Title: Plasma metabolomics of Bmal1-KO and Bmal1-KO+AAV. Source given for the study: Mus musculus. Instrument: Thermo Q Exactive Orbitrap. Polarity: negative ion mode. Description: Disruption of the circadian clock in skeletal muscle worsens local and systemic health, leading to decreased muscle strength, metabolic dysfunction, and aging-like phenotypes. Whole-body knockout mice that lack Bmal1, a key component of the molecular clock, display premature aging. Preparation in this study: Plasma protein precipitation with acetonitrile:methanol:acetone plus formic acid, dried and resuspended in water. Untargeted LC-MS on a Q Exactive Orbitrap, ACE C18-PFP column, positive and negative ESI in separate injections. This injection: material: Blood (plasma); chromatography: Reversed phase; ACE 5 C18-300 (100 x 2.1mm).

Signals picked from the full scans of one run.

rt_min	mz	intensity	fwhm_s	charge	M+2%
0.05	116.928	4.6e7	1	-	-
0.05	117.928	5.2e6	1	-	-
0.05	115.921	3.0e6	1	-	-
0.05	114.934	2.4e6	1	-	-
0.05	118.927	1.2e6	1	-	-
0.06	802.560	1.9e6	1	1	-
0.06	830.591	1.5e6	1	1	19
0.06	804.573	9.5e5	1	1	11
0.06	132.868	1.3e6	1	-	-
0.06	134.865	1.3e6	1	-	-
0.07	146.938	1.3e7	1	1	1
0.07	190.928	1.2e7	1	1	-
0.07	308.863	2.8e6	1	1	9
0.07	102.948	1.9e6	1	1	4
0.07	336.858	1.8e6	1	1	12
0.07	144.943	7.9e5	1	1	-
0.47	88.987	3.3e6	36	1	1
0.58	89.024	1.5e6	36	-	-
0.64	158.978	1.8e7	4	-	-
0.64	174.956	1.7e7	4	-	-
0.64	130.983	2.3e6	4	1	14
0.64	146.961	1.4e6	4	1	1
0.65	288.936	7.8e6	3	1	14
0.65	272.958	6.0e6	3	1	29
0.65	304.913	3.0e6	3	-	-
0.65	160.976	2.7e6	4	1	2
0.65	159.979	2.5e6	4	1	4
0.65	402.916	2.1e6	3	-	-
0.65	418.893	1.6e6	3	1	16
0.65	114.988	1.1e6	4	-	-
0.66	356.923	1.5e6	1	1	14
0.67	242.943	3.9e6	1	1	1
0.67	424.911	1.1e6	1	1	14
0.67	408.933	8.2e5	1	1	29
0.67	226.966	7.0e6	2	1	14
0.67	294.953	4.7e6	2	1	13
0.67	310.930	2.2e6	2	1	2
0.67	362.940	5.8e6	2	1	15
0.67	378.917	2.4e6	2	1	-
0.67	430.927	1.6e6	2	1	16
0.67	514.892	1.5e6	2	1	-
0.67	446.905	1.5e6	2	1	-
0.67	582.879	1.2e6	2	1	8
0.67	498.915	1.1e6	2	1	20
0.67	200.965	1.0e6	2	1	-
0.67	566.902	9.8e5	2	1	23
0.68	650.866	8.4e5	2	1	11
0.70	724.871	2.9e6	2	1	5
0.70	672.858	2.4e6	2	1	11
0.70	792.859	2.0e6	2	1	5
0.70	740.845	1.9e6	2	1	12
0.70	860.846	1.2e6	2	1	-
0.70	876.820	1.1e6	2	1	11
0.70	112.985	1.0e8	3	1	-
0.70	248.960	4.0e7	2	1	2
0.70	316.947	3.0e7	2	1	3
0.70	384.934	1.7e7	2	1	3
0.70	452.922	1.4e7	2	1	3
0.70	520.909	9.8e6	2	1	3
0.70	588.896	7.6e6	2	1	5
0.70	656.884	4.3e6	2	1	5
0.70	468.896	4.0e6	2	1	10
0.70	536.883	3.8e6	2	1	10
0.70	604.870	3.3e6	2	1	11
0.70	332.921	3.3e6	2	1	10
0.70	400.908	3.1e6	2	1	10
0.70	91.003	2.7e6	40	-	-
0.70	264.934	2.2e6	2	1	8
0.70	808.833	1.4e6	2	1	12
0.70	128.959	1.1e6	2	-	-
0.71	180.973	2.2e7	2	1	1
0.71	96.960	9.1e5	1	-	-
0.71	578.868	2.1e6	1	-	-
0.71	646.855	1.3e6	1	-	-
0.71	594.842	1.0e6	1	-	-
0.71	714.843	8.4e5	1	-	-
0.71	306.919	1.1e7	1	1	33
0.71	374.906	5.2e6	1	1	31
0.71	442.893	3.8e6	1	-	-
0.71	510.880	2.8e6	1	-	-
0.71	444.891	1.2e6	1	-	-
0.71	458.867	1.2e6	1	-	-
0.71	322.892	1.1e6	1	-	-
0.71	568.839	1.1e6	1	-	-
0.71	526.854	1.0e6	1	-	-
0.71	390.879	9.8e5	1	-	-
0.71	512.878	8.9e5	1	-	-
0.71	636.826	8.6e5	1	-	-
0.71	570.836	8.4e5	1	-	-
0.72	238.931	1.2e7	1	1	31
0.72	170.944	5.7e6	1	1	34
0.72	364.877	3.1e6	1	-	-
0.72	432.864	2.0e6	1	-	-
0.72	366.874	2.0e6	1	-	-
0.72	500.852	1.5e6	1	-	-
0.72	434.862	1.2e6	1	-	-
0.72	492.820	1.0e6	1	-	-
0.72	502.849	9.7e5	1	-	-
0.72	558.810	8.0e5	1	-	-
0.72	296.890	8.9e6	1	1	63
0.72	356.845	2.3e6	1	-	-
0.72	424.833	1.4e6	1	-	-
0.72	422.836	1.3e6	1	-	-
0.72	482.791	1.2e6	1	-	-
0.72	312.863	1.1e6	1	-	-
0.72	490.823	1.1e6	1	-	-
0.72	550.779	8.6e5	1	-	-
0.72	480.794	8.3e5	1	-	-
0.72	300.884	8.1e5	1	-	-
0.72	232.896	8.1e5	1	-	-
0.72	102.956	3.3e7	3	1	36
0.72	286.861	8.7e6	2	1	95
0.72	228.902	7.9e6	1	1	70
0.72	290.855	2.7e6	2	-	-
0.72	354.848	2.4e6	1	-	-
0.72	414.804	1.2e6	1	-	-
0.72	472.763	1.0e6	1	-	-
0.72	412.807	8.4e5	1	-	-
0.73	160.915	4.3e6	3	-	-
0.73	346.816	2.2e6	3	-	-
0.73	344.819	1.7e6	2	-	-
0.73	304.832	1.6e6	3	-	-
0.73	302.835	1.4e6	3	-	-
0.73	348.813	1.2e6	2	-	-
0.73	404.775	1.1e6	2	-	-
0.73	218.874	7.0e6	3	1	100
0.73	162.912	2.8e6	3	-	-
0.73	222.868	2.2e6	3	-	-
0.73	462.734	1.2e6	3	-	-
0.73	464.731	1.0e6	2	-	-
0.73	362.790	9.3e5	3	-	-
0.73	278.829	1.4e7	3	1	45
0.73	276.832	9.8e6	3	1	-
0.73	334.791	1.7e6	3	-	-
0.73	282.823	1.4e6	3	-	-
0.73	394.746	1.0e6	3	-	-
0.73	570.618	8.0e5	3	-	-
0.74	454.702	1.3e6	3	-	-
0.74	480.705	8.3e5	3	-	-
0.74	396.743	8.3e5	3	-	-
0.74	336.788	2.8e6	3	-	-
0.74	338.785	1.8e6	3	-	-
0.74	468.679	1.4e6	2	-	-
0.74	452.705	1.3e6	3	-	-
0.74	92.927	8.4e7	5	-	-
0.74	94.924	5.4e7	5	-	-
0.74	268.800	2.2e7	4	-	-
0.74	270.797	1.4e7	4	-	-
0.74	266.803	1.4e7	4	-	-
0.74	210.842	1.1e7	4	-	-
0.74	96.922	8.9e6	5	-	-
0.74	208.845	8.2e6	5	-	-
0.74	212.839	5.5e6	4	-	-
0.74	154.880	5.3e6	6	-	-
0.74	272.795	4.7e6	4	-	-
0.74	352.762	1.7e6	2	-	-
0.74	586.593	1.2e6	2	-	-
0.74	214.836	1.1e6	5	-	-
0.74	574.567	1.1e6	3	-	-
0.74	560.589	1.1e6	4	-	-
0.74	588.590	9.2e5	2	-	-
0.74	284.774	8.9e6	4	-	-
0.74	282.777	5.2e6	4	-	-
0.74	226.816	3.0e6	6	-	-
0.74	470.676	1.5e6	2	-	-
0.74	354.759	1.2e6	2	-	-
0.74	592.538	1.1e6	3	-	-
0.74	410.720	1.0e6	3	-	-
0.74	298.751	1.0e6	3	-	-
0.74	350.765	9.9e5	2	-	-
0.74	412.717	9.2e5	2	-	-
0.74	602.567	8.1e5	2	-	-
0.75	286.771	6.1e6	4	-	-
0.75	294.803	4.6e6	3	-	-
0.75	224.819	2.3e6	5	-	-
0.75	288.769	2.2e6	4	-	-
0.75	228.813	1.7e6	5	-	-
0.75	300.748	1.6e6	5	-	-
0.75	302.746	1.1e6	4	-	-
0.75	472.673	7.9e5	3	-	-
0.75	584.595	7.9e5	2	-	-
0.75	292.806	3.2e6	3	-	-
0.75	478.708	9.6e5	3	-	-
0.75	310.777	8.4e5	2	-	-
0.75	296.800	2.4e6	3	-	-
0.75	236.845	1.4e6	3	-	-
0.75	222.049	1.4e6	1	-	-
0.75	234.848	1.3e6	3	-	-
0.75	191.994	1.0e6	1	-	-
0.76	179.056	6.4e7	1	1	1
0.76	225.061	2.0e7	1	1	-
0.76	89.024	1.8e7	1	1	-
0.76	161.045	1.1e7	1	1	-
0.76	113.024	9.0e6	1	1	-
0.76	101.024	7.4e6	1	-	-
0.76	143.035	6.8e6	1	1	-
0.76	71.013	4.1e6	1	-	-
0.76	131.035	2.4e6	1	-	-
0.76	149.045	2.0e6	1	-	-
0.76	87.008	1.5e6	1	-	-
